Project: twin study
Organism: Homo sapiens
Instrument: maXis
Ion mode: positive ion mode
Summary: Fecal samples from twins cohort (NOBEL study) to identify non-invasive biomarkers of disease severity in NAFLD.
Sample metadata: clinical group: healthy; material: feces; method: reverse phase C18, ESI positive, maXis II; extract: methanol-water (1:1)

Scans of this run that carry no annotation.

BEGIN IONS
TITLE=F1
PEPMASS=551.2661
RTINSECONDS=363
363.1440 8
379.1902 10
391.1954 7
393.2137 19
406.4107 6
407.2284 10
408.2361 9
421.2035 9
422.1996 9
435.2180 17
436.2267 9
463.2134 14
478.2309 9
479.2798 6
509.2668 22
523.2783 7
549.2472 6
551.2639 100
END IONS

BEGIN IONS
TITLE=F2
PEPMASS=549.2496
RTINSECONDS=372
287.0399 10
310.1263 7
345.1428 7
374.1620 11
391.1910 21
405.2056 13
406.2150 19
419.2206 13
420.2291 11
421.2353 19
433.2009 20
447.1884 12
447.2309 8
461.1940 10
493.2541 11
521.2590 15
522.2503 8
549.2499 100
END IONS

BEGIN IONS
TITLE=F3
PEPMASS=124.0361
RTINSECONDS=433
123.0404 11
123.0765 4
124.0364 29
124.0869 100
END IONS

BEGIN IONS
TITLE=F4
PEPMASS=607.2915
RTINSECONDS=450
401.1755 2
403.1882 3
417.2042 4
419.2223 2
431.1863 6
432.1927 3
433.2379 2
445.1983 4
446.2050 4
447.2142 3
459.2214 2
460.2240 4
461.2312 8
462.2330 3
505.2250 4
547.2684 16
548.2717 6
607.2916 100
END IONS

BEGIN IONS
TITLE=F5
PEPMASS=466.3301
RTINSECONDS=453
124.0863 4
153.0501 4
158.9905 6
174.1147 5
205.1250 6
225.0591 4
229.0199 5
236.1789 6
289.1301 6
323.2153 8
333.1998 5
360.2504 4
361.1219 6
375.3315 4
401.3723 5
463.3783 10
464.3469 11
466.3313 100
END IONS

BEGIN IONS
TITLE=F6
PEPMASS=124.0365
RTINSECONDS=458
84.0588 64
124.0360 100
END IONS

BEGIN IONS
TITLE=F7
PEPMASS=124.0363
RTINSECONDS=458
107.0617 50
108.0534 57
124.0364 100
END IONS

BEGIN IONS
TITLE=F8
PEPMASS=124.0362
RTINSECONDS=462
123.0856 11
124.0373 42
124.0849 100
END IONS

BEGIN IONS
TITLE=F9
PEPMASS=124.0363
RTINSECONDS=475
83.0630 16
124.0347 100
END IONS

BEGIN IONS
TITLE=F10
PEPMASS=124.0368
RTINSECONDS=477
83.0582 15
124.0373 100
END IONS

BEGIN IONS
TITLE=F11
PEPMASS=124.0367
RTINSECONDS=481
123.0829 20
124.0364 13
124.0861 100
124.1657 7
END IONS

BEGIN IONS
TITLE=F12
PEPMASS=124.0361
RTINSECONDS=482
123.0768 11
124.0349 11
124.0866 100
END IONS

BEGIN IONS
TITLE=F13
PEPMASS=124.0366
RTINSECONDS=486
123.0476 5
123.0907 10
124.0364 19
124.0873 100
END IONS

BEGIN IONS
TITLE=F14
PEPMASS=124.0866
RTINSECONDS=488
83.0611 11
107.0633 5
124.0851 100
END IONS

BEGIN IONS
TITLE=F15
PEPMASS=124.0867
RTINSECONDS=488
99.0544 6
124.0867 100
END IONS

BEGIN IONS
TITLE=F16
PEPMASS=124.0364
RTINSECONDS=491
82.0638 23
124.0355 100
END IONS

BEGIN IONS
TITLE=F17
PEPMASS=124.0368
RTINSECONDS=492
123.0954 12
124.0380 17
124.0874 100
END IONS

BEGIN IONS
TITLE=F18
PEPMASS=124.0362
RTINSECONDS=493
83.0598 59
101.0126 27
124.0382 100
END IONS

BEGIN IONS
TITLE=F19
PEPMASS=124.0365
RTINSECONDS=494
123.0894 13
124.0320 12
124.0871 100
END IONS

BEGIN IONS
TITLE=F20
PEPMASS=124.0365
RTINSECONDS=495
112.0370 26
124.0343 100
END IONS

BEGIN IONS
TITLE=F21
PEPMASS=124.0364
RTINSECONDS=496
83.0584 65
124.0388 100
END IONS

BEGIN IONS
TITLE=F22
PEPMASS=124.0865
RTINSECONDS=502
123.0773 4
123.1182 2
123.9627 2
124.0413 13
124.0871 100
124.1239 5
END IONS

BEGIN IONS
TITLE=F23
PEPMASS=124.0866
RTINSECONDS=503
83.0629 3
124.0865 100
END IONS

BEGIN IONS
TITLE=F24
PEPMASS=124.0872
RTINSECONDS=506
122.7177 4
123.0915 15
124.0381 14
124.0862 100
END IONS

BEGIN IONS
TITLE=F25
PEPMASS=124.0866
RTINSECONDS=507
98.0947 4
124.0872 100
END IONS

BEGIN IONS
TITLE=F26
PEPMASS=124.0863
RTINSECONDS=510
123.0786 10
123.9614 5
124.0373 13
124.0648 7
124.0879 100
END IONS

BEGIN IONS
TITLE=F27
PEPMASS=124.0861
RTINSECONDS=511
83.0620 5
124.0852 100
END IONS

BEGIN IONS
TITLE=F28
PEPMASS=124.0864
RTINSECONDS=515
83.0589 6
124.0867 100
END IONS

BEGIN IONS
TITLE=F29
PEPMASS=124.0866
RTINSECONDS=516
83.0598 11
124.0869 100
END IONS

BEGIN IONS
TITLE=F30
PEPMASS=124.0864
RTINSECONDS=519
83.0587 5
101.9477 4
124.0838 100
END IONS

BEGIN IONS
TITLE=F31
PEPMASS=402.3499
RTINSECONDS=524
81.0675 1
123.0459 1
131.0866 1
136.0512 6
137.0596 8
138.0680 3
146.1085 1
150.0698 1
163.0756 2
165.0918 1
177.0909 11
178.0950 1
191.1009 1
244.9949 1
262.2008 1
325.1546 1
387.3282 1
402.3501 100
END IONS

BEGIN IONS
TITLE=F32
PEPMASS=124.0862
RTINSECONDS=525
83.0596 4
124.0856 100
END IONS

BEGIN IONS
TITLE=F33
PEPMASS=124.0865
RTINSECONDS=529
83.0673 7
124.0866 100
END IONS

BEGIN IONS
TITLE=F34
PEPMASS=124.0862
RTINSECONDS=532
83.0594 9
124.0867 100
END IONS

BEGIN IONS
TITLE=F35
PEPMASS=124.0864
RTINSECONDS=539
123.0887 8
123.7047 5
124.0369 14
124.0880 100
END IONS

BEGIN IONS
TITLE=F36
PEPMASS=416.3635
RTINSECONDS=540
95.0851 1
122.0719 1
123.0800 2
135.0802 1
150.0653 3
151.0749 29
152.0809 3
165.0857 1
177.0904 5
191.1056 10
192.1082 1
205.1202 4
206.1202 1
219.1342 1
387.3219 1
411.3585 1
412.3657 1
416.3639 100
END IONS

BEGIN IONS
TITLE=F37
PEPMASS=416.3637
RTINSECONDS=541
81.0686 2
122.0717 1
123.0787 2
150.0668 5
151.0741 44
152.0802 5
163.0751 2
163.1077 1
164.0856 1
165.0898 1
176.0857 1
177.0909 7
178.0919 1
191.1051 13
192.1127 2
205.1176 4
219.1409 1
416.3633 100
END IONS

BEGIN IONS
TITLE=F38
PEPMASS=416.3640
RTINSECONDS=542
95.0821 1
123.0813 2
137.0574 2
149.0958 2
150.0670 5
151.0741 49
152.0787 6
163.0701 1
163.1148 1
164.0800 2
177.0916 5
191.1067 10
193.1224 1
205.1237 5
416.3633 100
END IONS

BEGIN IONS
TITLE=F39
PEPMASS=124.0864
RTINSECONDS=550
83.0596 12
124.0857 100
END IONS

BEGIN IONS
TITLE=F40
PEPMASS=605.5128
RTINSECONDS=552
95.0860 1
97.1030 1
125.0582 1
213.0015 1
215.1678 1
222.2386 1
321.2378 3
322.2335 1
324.2544 2
529.4960 1
551.2864 1
593.2404 1
598.6097 1
600.7964 1
602.5928 1
603.3070 1
603.4968 28
605.5117 100
END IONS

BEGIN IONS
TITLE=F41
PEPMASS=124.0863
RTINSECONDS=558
106.9066 9
124.0884 100
END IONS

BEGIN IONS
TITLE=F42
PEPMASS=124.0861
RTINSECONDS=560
83.0591 8
124.0868 100
END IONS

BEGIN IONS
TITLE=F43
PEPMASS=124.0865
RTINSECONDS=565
81.0686 2
124.0867 100
END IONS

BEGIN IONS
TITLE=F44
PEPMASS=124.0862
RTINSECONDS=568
123.0618 7
123.0928 13
124.0330 8
124.0881 100
124.1120 10
END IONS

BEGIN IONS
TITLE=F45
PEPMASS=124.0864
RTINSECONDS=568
83.0598 11
124.0873 100
END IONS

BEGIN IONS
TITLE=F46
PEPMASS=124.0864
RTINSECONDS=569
123.0910 10
123.9629 4
124.0382 11
124.0866 100
END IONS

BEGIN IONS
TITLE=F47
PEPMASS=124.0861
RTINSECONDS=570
83.0574 4
124.0868 100
END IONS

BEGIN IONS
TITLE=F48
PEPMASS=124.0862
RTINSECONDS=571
81.0709 2
124.0863 100
END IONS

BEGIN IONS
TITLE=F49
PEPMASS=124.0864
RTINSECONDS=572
123.0859 18
123.9642 4
124.0345 13
124.0560 3
124.0859 100
END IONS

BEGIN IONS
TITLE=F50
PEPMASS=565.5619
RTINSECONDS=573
95.0834 3
247.2405 3
264.2651 3
269.1358 3
281.2936 40
282.2787 100
283.2806 16
299.3048 64
300.3079 20
309.3216 22
310.3116 95
311.3128 30
312.3102 3
327.3362 41
328.3400 5
546.5157 3
547.5550 3
565.5665 100
END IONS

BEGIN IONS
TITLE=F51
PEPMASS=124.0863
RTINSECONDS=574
123.0880 5
123.9656 4
124.0380 5
124.0866 100
END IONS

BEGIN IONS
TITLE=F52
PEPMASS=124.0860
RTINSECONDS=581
123.0880 8
124.0378 27
124.0853 100
END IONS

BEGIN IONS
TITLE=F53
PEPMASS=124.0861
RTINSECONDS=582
123.0844 13
123.1155 5
124.0414 10
124.0864 100
END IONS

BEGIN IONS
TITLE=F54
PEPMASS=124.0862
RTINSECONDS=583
123.0582 4
123.0965 7
124.0379 28
124.0853 100
END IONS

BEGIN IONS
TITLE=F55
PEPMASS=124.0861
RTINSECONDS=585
83.0607 6
124.0857 100
END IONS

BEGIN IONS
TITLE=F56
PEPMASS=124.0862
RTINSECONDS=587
83.0587 8
124.0866 100
END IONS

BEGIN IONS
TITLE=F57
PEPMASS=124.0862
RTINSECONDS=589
83.0621 13
124.0855 100
END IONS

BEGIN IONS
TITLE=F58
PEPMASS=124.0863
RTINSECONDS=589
107.0630 3
124.0851 100
END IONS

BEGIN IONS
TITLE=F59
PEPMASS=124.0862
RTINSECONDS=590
123.0752 4
123.0923 16
124.0384 12
124.0867 100
END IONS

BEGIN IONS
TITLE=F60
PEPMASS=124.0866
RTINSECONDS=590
123.0898 6
123.9637 4
124.0387 10
124.0856 100
END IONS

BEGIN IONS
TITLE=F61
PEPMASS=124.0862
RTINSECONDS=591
83.0583 19
124.0855 100
END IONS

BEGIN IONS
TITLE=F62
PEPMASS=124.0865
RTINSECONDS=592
104.9885 5
124.0872 100
END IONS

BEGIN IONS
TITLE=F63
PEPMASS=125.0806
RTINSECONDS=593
83.0586 81
97.0822 74
107.0536 74
107.0713 100
END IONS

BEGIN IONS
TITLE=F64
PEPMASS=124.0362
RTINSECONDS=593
123.0918 14
124.0867 100
END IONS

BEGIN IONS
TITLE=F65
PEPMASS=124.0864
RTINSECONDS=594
123.0900 16
123.9661 3
124.0358 18
124.0869 100
END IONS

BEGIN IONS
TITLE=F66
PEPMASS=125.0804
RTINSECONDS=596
97.0757 28
125.0811 100
END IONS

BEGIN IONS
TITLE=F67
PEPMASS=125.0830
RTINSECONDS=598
84.0434 23
125.0797 100
END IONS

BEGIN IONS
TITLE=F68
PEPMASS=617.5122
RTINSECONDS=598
124.0895 3
153.0537 2
240.1299 3
264.2695 2
265.2393 3
267.2648 3
273.0701 2
280.9719 3
309.1356 2
321.2423 6
351.1438 2
470.9734 3
543.3004 2
614.4225 3
614.5456 3
615.4993 2
615.6152 3
617.5059 100
END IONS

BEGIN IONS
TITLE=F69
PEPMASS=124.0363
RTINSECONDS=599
82.0634 49
124.0350 100
END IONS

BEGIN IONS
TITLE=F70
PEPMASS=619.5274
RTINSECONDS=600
119.0105 6
149.1337 5
179.1708 3
233.1129 4
233.1497 3
293.1751 4
321.2331 4
366.9477 3
376.1098 3
386.9623 4
466.9908 3
488.8791 3
489.0560 7
616.5840 4
616.9683 3
617.5101 12
617.5765 4
619.5289 100
END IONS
